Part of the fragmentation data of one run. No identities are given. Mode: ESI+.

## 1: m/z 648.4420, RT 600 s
-----
648.4400 <100>
646.6040 <8>
621.4264 <4>
612.4063 <6>
592.6180 <5>
566.7999 <5>
566.3589 <5>
554.3981 <6>
433.2704 <6>
429.2654 <7>
398.2737 <4>
397.0438 <6>
379.3481 <5>
371.2373 <8>
351.2280 <6>
297.0179 <6>
175.1319 <8>
158.1089 <6>
-----

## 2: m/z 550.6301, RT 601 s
-----
550.6268 <100>
548.4107 <8>
511.3912 <9>
483.2104 <6>
469.2170 <7>
464.9750 <9>
398.1044 <10>
372.1664 <8>
358.1976 <8>
327.0688 <8>
305.1356 <8>
299.0619 <7>
245.1044 <8>
221.0372 <8>
203.0231 <10>
180.1864 <9>
173.0716 <7>
137.1404 <9>
-----

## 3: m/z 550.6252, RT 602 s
-----
550.6299 <100>
547.4682 <10>
547.3730 <8>
535.0095 <11>
530.4869 <11>
509.3289 <10>
422.1898 <10>
413.2127 <9>
383.0155 <12>
308.1378 <11>
266.9980 <12>
249.0409 <8>
201.1715 <13>
199.0284 <13>
197.0802 <10>
192.9017 <14>
184.9873 <12>
109.0990 <9>
-----

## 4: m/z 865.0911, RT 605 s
-----
865.0938 <100>
862.6387 <10>
862.1533 <13>
850.5562 <8>
827.0647 <12>
705.4521 <9>
697.4907 <10>
695.4568 <11>
670.4372 <12>
610.0380 <8>
563.4653 <10>
487.3441 <9>
333.1895 <7>
287.1563 <14>
273.2183 <10>
229.1429 <12>
221.2009 <14>
215.1657 <11>
-----

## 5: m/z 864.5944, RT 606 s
-----
864.5883 <100>
862.1124 <14>
861.4077 <14>
861.1409 <14>
827.0062 <10>
822.8301 <12>
805.0242 <15>
740.4018 <13>
691.5151 <16>
640.5016 <10>
601.5179 <10>
601.4553 <11>
524.2575 <11>
494.1709 <11>
373.6521 <15>
365.2693 <10>
328.9943 <11>
175.0388 <21>
-----

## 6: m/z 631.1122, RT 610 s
-----
631.1130 <100>
629.5601 <6>
629.0856 <11>
588.5644 <7>
520.1492 <11>
484.4847 <7>
437.0079 <8>
362.3411 <6>
355.0992 <9>
344.0274 <7>
299.1854 <12>
292.0236 <8>
265.2235 <7>
192.1383 <10>
177.0076 <11>
171.1098 <9>
159.9840 <8>
149.1343 <9>
-----

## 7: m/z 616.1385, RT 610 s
-----
616.1400 <91>
418.0436 <23>
404.9759 <29>
359.0708 <78>
358.0718 <100>
357.0688 <65>
356.0733 <67>
355.0710 <47>
287.0107 <54>
285.0097 <32>
284.0517 <33>
283.0442 <28>
282.0506 <34>
269.0014 <32>
241.0968 <49>
240.0991 <45>
239.0945 <30>
221.0854 <39>
-----

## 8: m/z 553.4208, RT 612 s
-----
551.6346 <69>
551.3571 <15>
550.6307 <100>
550.5479 <13>
470.2172 <15>
450.9875 <13>
403.2383 <13>
399.1125 <16>
371.2252 <24>
355.0578 <12>
337.1711 <11>
293.1371 <11>
261.2250 <11>
184.1191 <14>
145.1028 <14>
139.9639 <16>
137.1338 <11>
132.0070 <12>
-----

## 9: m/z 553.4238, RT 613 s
-----
553.4219 <43>
551.6315 <56>
551.5393 <10>
551.3497 <13>
550.6257 <100>
373.2205 <15>
355.0654 <9>
341.1678 <12>
339.2875 <10>
337.0055 <11>
279.0905 <16>
267.2653 <10>
230.1643 <10>
225.0511 <14>
217.0455 <12>
175.0947 <16>
115.9715 <13>
95.0788 <15>
-----

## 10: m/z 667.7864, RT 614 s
-----
667.7795 <100>
651.7566 <9>
650.5495 <7>
622.0374 <7>
612.9243 <5>
603.0004 <7>
592.5337 <6>
585.9761 <6>
503.1179 <6>
467.8018 <7>
451.3007 <9>
415.9816 <6>
382.0414 <7>
371.2316 <5>
355.0608 <6>
273.0316 <8>
175.1351 <9>
138.1067 <10>
-----

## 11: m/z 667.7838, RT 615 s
-----
667.7906 <100>
665.6642 <6>
647.4935 <7>
623.0294 <6>
622.0356 <10>
606.1108 <7>
587.9728 <8>
574.4371 <6>
561.3807 <8>
559.0199 <6>
543.2585 <7>
525.3558 <6>
487.3130 <7>
387.2180 <9>
299.1174 <6>
263.0078 <7>
249.0689 <6>
173.0747 <7>
-----

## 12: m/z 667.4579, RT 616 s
-----
667.4543 <100>
625.0237 <7>
622.0304 <12>
605.0561 <9>
597.3777 <7>
597.2191 <5>
553.4239 <5>
546.3785 <8>
533.3229 <7>
533.2001 <6>
479.0541 <6>
431.2834 <5>
411.9129 <5>
371.1601 <5>
349.2932 <7>
237.2212 <5>
186.0051 <8>
176.1317 <7>
-----

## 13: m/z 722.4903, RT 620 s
-----
686.4390 <4>
685.4324 <100>
608.3909 <4>
607.3879 <10>
552.3397 <6>
551.3234 <13>
495.2641 <12>
-----

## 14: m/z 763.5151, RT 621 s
-----
763.5065 <23>
720.4587 <12>
673.5197 <13>
664.3392 <14>
608.2625 <27>
600.4868 <11>
593.4812 <13>
577.4862 <11>
502.4119 <21>
501.4719 <11>
495.2636 <12>
346.9926 <11>
236.1515 <23>
227.1148 <21>
207.0134 <16>
129.9895 <17>
102.0757 <24>
101.0721 <100>
-----

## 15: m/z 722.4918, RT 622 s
-----
720.1268 <5>
704.3245 <3>
685.4381 <100>
685.2631 <4>
664.9406 <3>
663.4588 <5>
608.4019 <5>
607.3998 <11>
603.5262 <4>
552.3151 <4>
551.3196 <12>
496.2620 <4>
495.2678 <22>
438.2225 <5>
423.1213 <4>
323.9059 <3>
-----

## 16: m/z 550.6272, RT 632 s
-----
550.6280 <100>
548.6176 <12>
494.0041 <6>
470.0861 <13>
468.9991 <11>
451.2389 <7>
421.3280 <7>
387.0220 <6>
379.1953 <6>
355.0688 <13>
263.9978 <6>
263.1768 <7>
207.0574 <9>
156.0001 <11>
153.0148 <11>
-----

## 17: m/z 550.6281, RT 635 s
-----
529.4973 <100>
433.2542 <58>
406.7899 <43>
405.2924 <34>
391.9681 <43>
333.0365 <23>
282.0144 <39>
261.1108 <75>
255.0519 <55>
229.0876 <85>
227.0159 <69>
211.0825 <56>
197.9774 <87>
195.0666 <69>
141.9887 <94>
141.0186 <42>
131.0898 <63>
109.1003 <49>
-----

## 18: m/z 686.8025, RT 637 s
-----
686.8032 <100>
668.3091 <7>
667.4350 <11>
618.5115 <8>
617.4949 <10>
616.4863 <10>
616.4307 <11>
615.5401 <10>
615.4913 <8>
480.9574 <8>
472.4669 <9>
446.2757 <7>
416.9733 <10>
371.2360 <9>
365.2263 <7>
323.1463 <10>
219.0606 <11>
168.0006 <7>
-----

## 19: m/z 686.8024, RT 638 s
-----
676.8445 <37>
667.6310 <29>
642.9146 <35>
626.4678 <28>
616.6003 <30>
615.4877 <28>
605.0222 <47>
603.3680 <54>
549.4563 <39>
519.9583 <49>
506.3308 <31>
505.3238 <36>
480.9577 <33>
460.9773 <42>
315.1455 <33>
304.9886 <100>
254.1081 <38>
184.9823 <43>
-----

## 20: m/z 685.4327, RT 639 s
-----
685.4404 <100>
683.6650 <45>
683.4603 <40>
681.8125 <42>
645.0097 <54>
630.5905 <42>
617.5453 <32>
615.4873 <26>
560.5446 <52>
546.2814 <46>
545.8486 <67>
519.3896 <46>
445.2576 <53>
429.2887 <31>
389.2590 <41>
170.9947 <43>
-----

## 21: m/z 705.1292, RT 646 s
-----
705.1269 <100>
703.5372 <38>
682.4138 <41>
659.9890 <36>
640.9605 <38>
613.4080 <51>
589.5319 <38>
578.4689 <42>
547.2184 <33>
455.1559 <37>
447.2948 <32>
439.2064 <35>
394.4256 <33>
375.2744 <44>
371.2382 <39>
341.0165 <49>
314.1964 <32>
297.0903 <65>
-----

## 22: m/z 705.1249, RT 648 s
-----
702.5844 <85>
702.4222 <64>
701.0383 <75>
635.2219 <85>
600.9816 <56>
563.4044 <75>
553.3383 <73>
535.4925 <44>
524.0265 <86>
504.3261 <65>
374.0750 <40>
368.9870 <47>
326.8444 <89>
267.0190 <80>
263.9951 <93>
175.1271 <81>
158.9477 <100>
-----

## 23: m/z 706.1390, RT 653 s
-----
706.1443 <100>
704.4489 <20>
703.6182 <16>
703.4151 <17>
691.6353 <18>
687.4984 <18>
686.3420 <14>
622.0302 <15>
516.4061 <24>
413.1442 <17>
400.2571 <29>
369.8466 <14>
319.0042 <15>
313.1905 <14>
286.0027 <17>
244.1653 <19>
226.9585 <20>
115.9649 <14>
-----

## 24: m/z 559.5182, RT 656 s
-----
559.5233 <100>
557.6098 <7>
557.5662 <6>
515.3386 <8>
515.3138 <5>
514.3140 <9>
474.9674 <14>
433.1073 <13>
427.1833 <6>
376.0215 <6>
369.2303 <5>
267.0162 <6>
249.1772 <8>
227.1286 <8>
226.1179 <6>
-----

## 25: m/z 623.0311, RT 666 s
-----
623.0281 <100>
621.3918 <11>
619.3527 <9>
558.0219 <30>
541.0015 <11>
540.0699 <12>
540.0071 <85>
479.0030 <11>
477.9895 <22>
475.9969 <27>
413.9801 <16>
393.9795 <22>
391.9743 <12>
349.9599 <8>
331.9492 <15>
256.9974 <10>
228.9175 <8>
123.9918 <9>
-----

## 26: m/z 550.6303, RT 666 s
-----
550.6310 <100>
547.3684 <10>
513.0018 <9>
511.0129 <7>
491.2779 <10>
423.0558 <9>
361.0845 <9>
317.9253 <7>
296.3340 <9>
282.2883 <12>
275.1082 <5>
223.0660 <10>
185.9844 <13>
162.0773 <11>
115.9617 <9>
-----

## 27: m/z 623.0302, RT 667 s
-----
623.0247 <89>
558.0280 <40>
540.9977 <13>
540.0038 <100>
478.9843 <12>
477.9906 <20>
476.0092 <20>
457.9840 <15>
455.9836 <12>
413.9755 <15>
393.9913 <10>
393.9556 <22>
373.9657 <13>
352.9458 <10>
351.9636 <12>
331.9576 <16>
289.9420 <10>
119.9516 <12>
-----

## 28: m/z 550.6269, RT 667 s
-----
550.6281 <100>
548.5164 <17>
547.6657 <7>
547.2222 <13>
490.0653 <13>
485.8975 <11>
482.4578 <10>
411.8621 <19>
314.9365 <11>
307.1307 <16>
282.2918 <22>
277.1534 <17>
253.0557 <12>
239.0906 <21>
187.0055 <11>
184.8904 <14>
175.0309 <10>
168.0390 <12>
-----

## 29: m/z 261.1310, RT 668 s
-----
261.1316 <100>
228.1071 <12>
205.1467 <7>
204.1518 <9>
188.0006 <9>
154.0767 <10>
-----

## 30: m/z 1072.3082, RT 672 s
-----
720.0255 <20>
447.1230 <19>
445.1242 <38>
429.0858 <66>
373.0872 <30>
371.1022 <81>
359.0321 <23>
357.0652 <43>
356.0726 <42>
355.0690 <100>
341.0190 <62>
300.0627 <31>
299.0587 <49>
285.0107 <17>
266.9943 <25>
225.0403 <19>
167.0597 <22>
149.0426 <19>
-----

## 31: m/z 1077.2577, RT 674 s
-----
1077.2686 <100>
447.1282 <15>
445.1231 <12>
429.0763 <12>
373.0980 <29>
371.0991 <16>
360.0237 <13>
356.0889 <15>
355.0653 <50>
344.0181 <14>
299.0414 <18>
297.0897 <12>
285.0035 <12>
283.0456 <12>
282.0540 <14>
227.0374 <15>
224.0626 <32>
223.0608 <24>
-----

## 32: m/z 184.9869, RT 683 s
-----
142.0521 <6>
128.9665 <13>
126.9676 <19>
119.9727 <15>
119.0360 <4>
118.9727 <6>
117.9872 <8>
116.9728 <100>
100.9575 <16>
99.9618 <4>
98.9602 <10>
-----

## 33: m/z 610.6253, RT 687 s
-----
608.4601 <13>
328.3481 <20>
327.3317 <34>
311.3110 <47>
310.3128 <100>
309.3304 <11>
300.3048 <15>
299.3097 <17>
295.0145 <11>
285.2812 <13>
282.2757 <45>
281.2933 <31>
193.0442 <12>
190.9660 <14>
177.0343 <14>
168.9669 <14>
111.1517 <15>
111.1144 <12>
-----

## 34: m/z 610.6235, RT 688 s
-----
606.4407 <12>
566.5720 <14>
565.5635 <18>
502.9500 <14>
329.3405 <14>
327.3386 <21>
311.3132 <24>
310.3159 <99>
301.3167 <14>
299.3049 <32>
299.0628 <13>
285.0226 <15>
283.2842 <26>
282.2802 <100>
282.2409 <20>
281.3210 <14>
147.0529 <18>
125.0624 <12>
-----

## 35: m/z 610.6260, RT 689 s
-----
607.5848 <6>
566.5667 <7>
565.5678 <17>
541.4066 <5>
477.0352 <5>
439.4730 <5>
415.1829 <5>
383.9924 <8>
328.3464 <11>
327.3409 <20>
310.3094 <100>
301.3189 <5>
299.3074 <15>
283.2835 <10>
282.2801 <91>
281.3037 <9>
169.0647 <6>
108.0680 <7>
-----

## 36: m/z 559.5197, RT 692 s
-----
559.5132 <100>
557.3596 <16>
515.3224 <11>
471.2901 <11>
461.0450 <11>
431.2418 <11>
397.4126 <16>
371.1562 <8>
237.1303 <8>
222.9741 <9>
173.1271 <17>
165.9429 <11>
-----

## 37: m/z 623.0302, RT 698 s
-----
623.0319 <100>
558.0275 <37>
541.0053 <26>
540.0073 <92>
539.9603 <22>
477.9874 <25>
476.0006 <33>
457.9944 <15>
455.9901 <37>
413.9756 <24>
395.9703 <11>
393.9681 <40>
371.9667 <13>
353.9514 <18>
351.9613 <15>
331.9513 <24>
246.9956 <11>
211.9676 <12>
-----

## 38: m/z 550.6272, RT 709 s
-----
550.6285 <100>
511.0212 <10>
506.9617 <9>
487.0133 <5>
483.9995 <7>
474.8051 <5>
449.3015 <13>
414.9680 <10>
404.1572 <10>
347.2265 <8>
345.0381 <9>
292.1864 <9>
291.1837 <9>
283.1272 <6>
281.2075 <7>
158.9542 <9>
139.9891 <15>
129.9881 <12>
-----

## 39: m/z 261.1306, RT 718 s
-----
261.1293 <100>
233.8977 <5>
230.8630 <6>
220.1256 <4>
219.1198 <8>
171.9796 <6>
159.1932 <7>
152.9904 <5>
-----

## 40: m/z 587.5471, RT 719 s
-----
587.5499 <100>
585.6224 <10>
585.2822 <9>
584.2671 <9>
565.3901 <7>
558.0292 <6>
540.9789 <6>
508.5003 <11>
450.0255 <8>
418.9926 <5>
407.7627 <12>
385.1921 <5>
380.7961 <8>
353.0170 <9>
350.9601 <7>
317.2101 <8>
263.0058 <10>
237.0998 <10>
-----

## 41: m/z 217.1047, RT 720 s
-----
217.1049 <100>
190.1195 <15>
187.1214 <15>
178.1430 <13>
178.1170 <12>
176.1261 <17>
171.0934 <16>
160.0784 <24>
159.0947 <19>
150.1039 <13>
147.0873 <12>
136.0870 <14>
123.0857 <16>
-----

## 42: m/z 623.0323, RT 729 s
-----
623.0347 <100>
602.0370 <7>
558.0245 <32>
541.0126 <14>
540.0096 <95>
478.9991 <6>
477.9912 <40>
475.9963 <21>
455.9917 <22>
415.9717 <14>
413.9825 <12>
393.9709 <26>
373.9673 <6>
353.9601 <8>
351.9593 <7>
331.9587 <10>
289.9457 <8>
269.9382 <10>
-----

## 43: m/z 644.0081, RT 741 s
-----
623.4426 <73>
622.0331 <50>
553.3713 <76>
515.9355 <61>
494.9433 <80>
460.8484 <100>
452.0563 <65>
448.9923 <62>
387.2135 <62>
382.7650 <68>
380.8160 <63>
366.6566 <51>
284.8886 <54>
266.8323 <56>
265.2507 <73>
262.8301 <57>
213.1123 <68>
153.9366 <62>
-----

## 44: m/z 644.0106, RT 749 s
-----
644.0112 <100>
614.6539 <6>
602.0242 <11>
564.8580 <6>
512.3438 <6>
507.8582 <8>
493.7679 <6>
450.7638 <7>
435.9648 <6>
344.8747 <8>
339.1959 <8>
336.8873 <6>
266.9120 <7>
214.9148 <13>
204.9719 <7>
189.8929 <7>
188.9197 <6>
174.8914 <6>
-----

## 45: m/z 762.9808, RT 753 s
-----
739.9592 <26>
722.9395 <11>
721.9542 <76>
696.9734 <12>
695.9565 <24>
679.9803 <8>
678.9528 <14>
677.9594 <100>
675.9707 <10>
657.9471 <7>
655.9600 <13>
602.0294 <35>
581.3829 <8>
564.0184 <8>
540.0079 <22>
413.9818 <10>
315.9888 <8>
246.8678 <11>
-----

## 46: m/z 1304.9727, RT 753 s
-----
1304.9716 <52>
867.8735 <11>
851.9842 <7>
851.9146 <7>
726.9612 <7>
722.9489 <8>
721.9398 <6>
713.9550 <17>
712.9561 <15>
711.9563 <55>
703.9710 <61>
702.9622 <17>
701.9589 <100>
685.9557 <19>
683.9424 <16>
347.8084 <7>
334.8583 <6>
291.0378 <7>
-----

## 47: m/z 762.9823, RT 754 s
-----
739.9556 <41>
722.9723 <12>
721.9588 <66>
695.9694 <37>
693.9515 <10>
678.9561 <15>
677.9630 <100>
675.9747 <10>
657.9622 <8>
637.9454 <7>
622.0255 <13>
603.0093 <9>
602.0203 <47>
539.9998 <11>
517.9930 <8>
455.9923 <9>
266.9190 <7>
246.8629 <9>
-----

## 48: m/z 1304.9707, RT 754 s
-----
851.9308 <6>
713.9470 <5>
712.9550 <5>
711.9575 <31>
705.9653 <6>
704.9694 <4>
703.9628 <36>
702.9638 <10>
701.9650 <100>
685.9427 <4>
683.9517 <18>
622.0255 <3>
538.7369 <3>
376.8228 <5>
324.9109 <3>
230.8921 <4>
-----

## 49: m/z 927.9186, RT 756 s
-----
721.9505 <16>
705.9948 <20>
677.9905 <15>
622.0287 <18>
442.8313 <13>
305.9010 <26>
295.9096 <14>
282.8878 <48>
278.9059 <19>
264.8731 <20>
260.8907 <34>
259.8936 <29>
258.8896 <15>
253.8932 <14>
248.8821 <18>
246.8668 <100>
180.8827 <11>
149.0599 <11>
-----

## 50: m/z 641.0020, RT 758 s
-----
619.9883 <19>
602.0240 <100>
593.8624 <18>
582.0177 <24>
556.4655 <19>
540.0145 <20>
496.8790 <16>
488.2405 <19>
484.2690 <20>
433.7699 <16>
383.7357 <20>
337.2365 <22>
302.8255 <20>
266.9207 <20>
259.9336 <24>
248.9061 <25>
246.8569 <18>
222.9004 <16>
-----

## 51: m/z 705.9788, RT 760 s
-----
705.9756 <23>
687.0129 <12>
646.0211 <10>
645.0192 <11>
644.0098 <100>
643.9324 <15>
632.6880 <15>
622.0213 <14>
602.0229 <19>
577.1730 <18>
559.2670 <15>
545.6099 <13>
425.7452 <13>
423.2696 <10>
396.8499 <10>
381.8734 <13>
230.8947 <15>
214.8373 <15>
-----

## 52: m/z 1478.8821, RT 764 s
-----
1096.4738 <12>
1050.6776 <12>
875.8620 <24>
860.8473 <18>
857.8947 <17>
857.8421 <49>
855.8488 <13>
739.9669 <100>
721.9514 <79>
711.9271 <12>
705.9845 <20>
669.6677 <21>
622.0317 <49>
600.7465 <13>
494.7851 <16>
420.8383 <13>
405.0341 <17>
367.8198 <12>
-----

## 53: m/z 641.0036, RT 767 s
-----
641.0050 <9>
622.0304 <15>
604.0338 <11>
603.6682 <9>
603.0228 <13>
602.0279 <100>
561.6559 <7>
526.6502 <7>
517.9910 <12>
506.6897 <7>
494.8216 <11>
459.9823 <9>
455.9435 <9>
330.8853 <9>
302.8120 <9>
289.8522 <12>
230.8709 <7>
112.0468 <9>
-----

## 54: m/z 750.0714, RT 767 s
-----
740.0067 <15>
729.9296 <29>
711.9088 <24>
709.9391 <17>
705.9801 <20>
695.9857 <14>
671.9277 <22>
644.0090 <16>
631.9730 <14>
621.2496 <15>
603.0466 <14>
602.0271 <40>
540.0062 <46>
456.8899 <15>
403.7247 <13>
331.9597 <14>
311.0011 <17>
129.0516 <100>
-----

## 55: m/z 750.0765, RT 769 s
-----
729.9273 <12>
727.9337 <12>
724.0150 <12>
711.9280 <35>
709.9173 <16>
706.9831 <17>
678.9602 <12>
619.9819 <12>
605.9048 <12>
602.0274 <26>
539.9977 <31>
520.0046 <12>
478.9895 <13>
425.8997 <11>
390.8996 <16>
354.8249 <12>
186.8670 <15>
129.0524 <100>
-----

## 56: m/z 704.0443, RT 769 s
-----
685.9604 <27>
649.6160 <10>
645.0117 <20>
644.0085 <100>
622.0186 <16>
607.3119 <19>
602.0166 <13>
540.0019 <20>
532.6918 <12>
530.7399 <14>
490.7116 <11>
488.8062 <11>
398.9639 <11>
333.9916 <12>
329.9973 <15>
309.9983 <15>
249.0233 <10>
152.0521 <11>
-----

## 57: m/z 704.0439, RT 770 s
-----
645.0075 <17>
644.9567 <13>
644.0098 <100>
626.5428 <17>
624.0358 <18>
623.0258 <23>
622.0220 <50>
615.0000 <14>
602.0070 <17>
566.6013 <14>
563.0053 <13>
540.7112 <13>
539.9406 <17>
471.1651 <13>
393.9654 <14>
284.9042 <14>
267.9134 <14>
200.8737 <13>
-----

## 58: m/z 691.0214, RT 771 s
-----
675.9564 <18>
657.9880 <9>
650.4925 <11>
649.9906 <50>
649.4940 <15>
648.9869 <46>
647.9963 <18>
638.9991 <10>
629.9863 <11>
628.9981 <13>
622.0315 <14>
603.0314 <17>
602.0265 <100>
582.0241 <17>
541.0166 <10>
540.0071 <73>
477.9881 <20>
169.1152 <10>
-----

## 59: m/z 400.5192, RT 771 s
-----
393.9678 <9>
356.9970 <8>
355.9565 <11>
338.9891 <9>
336.9907 <10>
333.9510 <10>
331.9526 <8>
326.9879 <11>
317.9829 <14>
309.9723 <10>
307.9851 <18>
298.9677 <17>
286.9706 <9>
277.9660 <11>
133.9708 <51>
117.9587 <8>
115.9586 <100>
113.9629 <14>
-----

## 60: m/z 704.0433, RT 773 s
-----
701.9657 <10>
700.0207 <9>
697.9225 <9>
693.9546 <15>
645.0225 <28>
644.0093 <100>
634.6948 <8>
622.0244 <33>
607.5189 <19>
602.0410 <26>
581.7830 <8>
566.9866 <8>
546.7525 <8>
540.0335 <10>
519.9813 <9>
503.0105 <10>
323.2237 <9>
214.9176 <12>
-----

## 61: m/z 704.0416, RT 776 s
-----
664.6262 <15>
644.0031 <100>
643.9263 <13>
623.0334 <13>
622.0146 <22>
601.9999 <16>
560.0107 <12>
555.7184 <11>
539.5648 <10>
393.7188 <11>
384.0089 <12>
362.8593 <13>
316.8940 <9>
299.1136 <10>
225.0368 <11>
186.0286 <13>
179.0022 <11>
176.9850 <15>
-----

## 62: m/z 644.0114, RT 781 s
-----
644.0181 <100>
639.9794 <8>
638.9796 <7>
637.9597 <10>
603.0240 <14>
602.0297 <44>
583.0092 <7>
581.9797 <6>
562.0137 <7>
518.0089 <10>
441.7268 <8>
428.7102 <7>
318.8742 <7>
270.9208 <6>
268.9223 <7>
245.9088 <11>
207.9799 <7>
196.9206 <7>
-----

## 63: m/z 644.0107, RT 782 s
-----
644.0081 <100>
639.9304 <9>
619.9493 <14>
602.0372 <39>
582.0217 <12>
578.1450 <11>
552.8921 <12>
518.0074 <18>
500.0142 <9>
487.7079 <10>
469.1684 <12>
451.7917 <15>
442.9721 <11>
378.0635 <10>
311.9575 <17>
300.9914 <14>
254.9472 <10>
233.9091 <11>
-----

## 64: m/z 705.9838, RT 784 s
-----
705.9828 <100>
685.9839 <14>
677.9791 <14>
648.9838 <15>
645.0165 <35>
644.0624 <20>
644.0107 <58>
643.9182 <14>
622.9446 <13>
616.0289 <15>
602.0625 <24>
602.0244 <34>
583.0449 <13>
582.0223 <12>
491.8086 <15>
427.3344 <16>
413.8368 <21>
371.9868 <15>
-----

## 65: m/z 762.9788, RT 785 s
-----
739.9929 <17>
721.9496 <67>
705.9983 <10>
696.9897 <9>
695.9735 <26>
678.9575 <27>
677.9650 <100>
676.9620 <10>
675.9742 <13>
622.0482 <13>
603.0374 <12>
602.0236 <54>
540.0062 <11>
478.9722 <11>
356.9785 <10>
315.1227 <10>
228.9705 <10>
154.0832 <13>
-----

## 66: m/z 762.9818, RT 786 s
-----
739.9590 <18>
737.9476 <6>
721.9503 <58>
720.9487 <6>
705.9789 <9>
696.9910 <8>
695.9751 <16>
693.9724 <9>
679.0101 <6>
677.9644 <100>
622.0269 <9>
603.0170 <6>
602.0156 <19>
540.0051 <8>
537.8461 <7>
456.0427 <7>
452.9219 <7>
316.9522 <6>
-----

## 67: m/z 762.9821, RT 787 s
-----
740.9630 <16>
739.9553 <30>
722.9538 <20>
721.9567 <81>
705.9938 <15>
695.9876 <46>
685.9783 <14>
678.9694 <26>
677.9645 <100>
622.0226 <23>
602.0214 <25>
577.9509 <14>
539.9940 <15>
440.0219 <12>
406.8678 <11>
399.9644 <14>
358.8759 <13>
241.0962 <13>
-----

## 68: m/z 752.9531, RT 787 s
-----
713.9618 <33>
713.9320 <29>
711.9266 <17>
706.9721 <15>
705.9724 <53>
686.0683 <12>
644.0474 <14>
643.9943 <15>
622.0276 <16>
602.0206 <21>
571.9173 <11>
540.0056 <17>
455.9821 <13>
413.9785 <11>
392.9636 <11>
130.0527 <13>
129.0519 <100>
126.9959 <14>
-----

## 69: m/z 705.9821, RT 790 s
-----
705.9886 <51>
690.0023 <10>
685.9797 <7>
665.9611 <11>
647.1626 <7>
644.0146 <100>
631.9510 <7>
604.0357 <8>
603.0315 <22>
602.0280 <38>
582.0197 <25>
551.3442 <8>
520.9891 <6>
518.0109 <10>
517.7432 <12>
478.8925 <7>
460.9868 <11>
347.3461 <10>
-----

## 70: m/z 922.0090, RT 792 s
-----
922.0090 <100>
874.1616 <10>
831.7029 <8>
729.9475 <6>
729.9009 <7>
643.9623 <9>
627.7681 <10>
622.0302 <24>
431.9615 <9>
409.8403 <7>
301.1438 <9>
285.8502 <10>
-----

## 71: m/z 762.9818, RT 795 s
-----
740.9547 <16>
739.9652 <33>
723.9752 <12>
722.9724 <32>
721.9514 <100>
719.9625 <15>
695.9860 <31>
677.9641 <97>
675.9818 <13>
622.0403 <12>
575.8400 <13>
544.0272 <13>
540.0513 <16>
519.9959 <23>
244.8729 <15>
234.8692 <13>
101.9799 <15>
97.0671 <22>
-----

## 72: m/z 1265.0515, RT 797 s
-----
1142.4719 <7>
1089.6714 <10>
1047.4136 <10>
1020.4535 <6>
1001.7476 <10>
849.9210 <9>
779.6175 <8>
715.6359 <9>
652.6566 <11>
645.0193 <8>
644.9395 <12>
644.0127 <100>
624.5088 <7>
623.0375 <7>
607.7675 <10>
352.9041 <14>
172.0629 <14>
149.0313 <12>
-----

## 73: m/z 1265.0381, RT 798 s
-----
1202.4072 <7>
1135.2775 <11>
731.8696 <12>
644.1210 <12>
644.0155 <100>
637.3978 <7>
627.0478 <11>
568.7937 <12>
-----

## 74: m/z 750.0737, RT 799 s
-----
706.9796 <11>
705.9664 <20>
697.9512 <10>
689.9394 <9>
659.9806 <8>
644.0154 <13>
622.0349 <10>
603.0444 <9>
602.0192 <17>
540.0038 <13>
521.0107 <8>
520.0001 <15>
502.8970 <9>
413.1177 <10>
360.9169 <9>
191.9580 <10>
134.9629 <8>
129.0533 <100>
-----

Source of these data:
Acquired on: maXis
Run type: blank
Method: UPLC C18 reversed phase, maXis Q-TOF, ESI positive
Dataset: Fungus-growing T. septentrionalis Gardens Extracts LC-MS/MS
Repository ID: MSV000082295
